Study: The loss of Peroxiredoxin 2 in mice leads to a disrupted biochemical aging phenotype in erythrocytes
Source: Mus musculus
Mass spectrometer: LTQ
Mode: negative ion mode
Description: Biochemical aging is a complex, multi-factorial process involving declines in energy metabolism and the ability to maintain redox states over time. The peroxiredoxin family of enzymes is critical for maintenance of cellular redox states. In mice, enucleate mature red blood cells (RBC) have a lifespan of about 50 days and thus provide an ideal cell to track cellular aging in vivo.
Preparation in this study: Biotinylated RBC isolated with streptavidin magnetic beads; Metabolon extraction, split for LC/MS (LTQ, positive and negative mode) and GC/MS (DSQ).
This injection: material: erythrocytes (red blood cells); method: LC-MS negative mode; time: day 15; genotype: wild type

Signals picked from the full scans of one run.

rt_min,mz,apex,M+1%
5.48,837.7,7.8e3,-
5.48,737.7,7.4e3,-
5.48,894.6,7.4e3,-
5.48,556.6,7.1e3,-
5.48,467.1,6.8e3,-
5.48,698.4,6.7e3,-
5.48,844.5,4.9e3,-
5.48,702.7,4.9e3,-
5.48,520.3,4.3e3,-
5.48,457.3,1.4e4,-
5.48,573.5,1.3e4,45
5.48,388.5,1.3e4,-
5.48,589.8,1.1e4,-
5.48,477.4,1.0e4,-
5.48,377.3,1.0e4,-
5.48,390.2,1.0e4,-
5.48,498.2,9.4e3,-
5.48,485.3,8.3e3,-
5.48,871.3,7.6e3,-
5.48,918.8,7.5e3,-
5.48,677.7,7.2e3,-
5.48,531.6,6.9e3,-
5.48,848.4,5.7e3,-
5.48,743.5,5.0e3,-
5.48,652.0,4.4e3,-
5.49,820.1,1.3e4,-
5.49,583.7,8.3e3,-
5.49,776.3,7.6e3,-
5.49,736.6,7.3e3,-
5.49,734.4,6.2e3,-
5.49,750.5,6.2e3,71
5.49,552.6,5.3e3,-
5.49,841.3,5.2e3,-
5.49,154.2,3.2e3,-
5.50,588.6,1.4e4,-
5.50,654.7,1.0e4,-
5.50,419.7,8.4e3,-
5.50,274.2,5.6e3,-
5.50,704.6,5.2e3,-
5.50,508.1,4.7e3,-
